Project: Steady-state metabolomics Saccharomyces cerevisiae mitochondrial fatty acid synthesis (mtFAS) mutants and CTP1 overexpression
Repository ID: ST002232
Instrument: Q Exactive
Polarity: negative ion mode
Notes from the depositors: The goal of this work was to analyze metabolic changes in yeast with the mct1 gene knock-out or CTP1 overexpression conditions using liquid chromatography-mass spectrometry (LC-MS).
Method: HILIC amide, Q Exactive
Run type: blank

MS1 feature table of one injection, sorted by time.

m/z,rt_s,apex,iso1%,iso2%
227.069,231,3.7e6,-,-
240.100,231,3.5e6,-,-
123.032,231,3.2e6,-,-
175.026,231,3.1e6,-,-
215.105,231,3.0e6,-,-
268.095,231,2.9e6,-,-
190.062,231,2.8e6,-,-
267.100,231,2.8e6,-,-
216.053,231,2.7e6,-,-
215.058,231,2.6e6,-,-
204.053,231,2.6e6,-,-
257.116,231,2.5e6,-,-
163.026,231,2.3e6,-,-
293.127,231,2.3e6,-,-
226.110,231,2.2e6,-,-
82.030,231,5.0e6,-,-
84.029,231,2.3e6,-,-
200.094,232,1.0e7,-,-
202.074,232,9.3e6,-,-
237.089,232,9.1e6,-,-
110.036,232,9.1e6,-,-
96.057,232,8.8e6,-,-
161.083,232,8.7e6,-,-
196.063,232,8.4e6,-,-
177.078,232,8.3e6,-,-
156.057,232,8.3e6,-,-
82.041,232,8.1e6,-,-
174.079,232,8.1e6,-,-
210.079,232,8.1e6,11,12
162.068,232,8.0e6,11,-
211.074,232,8.0e6,12,-
252.100,232,7.3e6,-,-
188.058,232,7.3e6,-,-
159.031,232,7.1e6,-,-
148.063,232,7.0e6,-,-
239.105,232,6.6e6,-,-
200.058,232,6.6e6,-,-
162.079,232,6.6e6,-,-
121.041,232,6.5e6,-,-
191.058,232,6.5e6,-,-
182.047,232,6.4e6,-,-
216.089,232,6.4e6,-,-
188.094,232,6.3e6,-,-
187.074,232,6.2e6,-,-
190.074,232,5.9e6,-,-
135.068,232,5.9e6,-,-
111.020,232,5.7e6,-,-
150.031,232,5.6e6,-,-
227.105,232,5.5e6,-,-
228.089,232,5.3e6,-,-
137.036,232,5.3e6,-,-
107.038,232,5.2e6,-,-
243.100,232,4.9e6,-,-
199.074,232,4.9e6,-,-
223.074,232,4.9e6,-,-
146.047,232,4.8e6,-,-
138.068,232,4.8e6,-,-
241.084,232,4.8e6,-,-
108.021,232,4.7e6,-,-
229.084,232,4.7e6,-,-
201.089,232,4.6e6,-,-
199.063,232,4.6e6,-,-
224.094,232,4.5e6,-,-
238.085,232,4.4e6,-,-
106.045,232,4.4e6,-,-
177.042,232,4.3e6,-,-
138.031,232,4.3e6,-,-
264.100,232,4.3e6,-,-
115.031,232,4.2e6,-,-
266.116,232,4.1e6,-,-
255.100,232,4.1e6,-,-
162.031,232,4.0e6,-,-
212.058,232,3.9e6,-,-
135.020,232,3.7e6,-,-
176.047,232,3.7e6,-,-
189.042,232,3.6e6,-,-
135.057,232,3.5e6,-,-
251.105,232,3.5e6,-,-
136.015,232,3.5e6,-,-
165.042,232,3.5e6,-,-
134.060,232,3.5e6,-,-
134.895,232,3.4e6,-,-
230.105,232,3.3e6,-,-
176.083,232,3.3e6,-,-
164.083,232,3.1e6,-,-
215.069,232,3.1e6,-,-
230.068,232,3.0e6,-,-
151.063,232,3.0e6,-,-
197.058,232,3.0e6,-,-
213.078,232,2.9e6,-,-
195.068,232,2.9e6,-,-
218.068,232,2.9e6,-,-
218.105,232,2.9e6,-,-
137.047,232,2.9e6,-,-
240.089,232,2.9e6,-,-
186.042,232,2.8e6,-,-
97.041,232,2.8e6,-,-
268.095,232,2.8e6,-,-
250.084,232,2.8e6,-,-
226.085,232,2.7e6,-,-
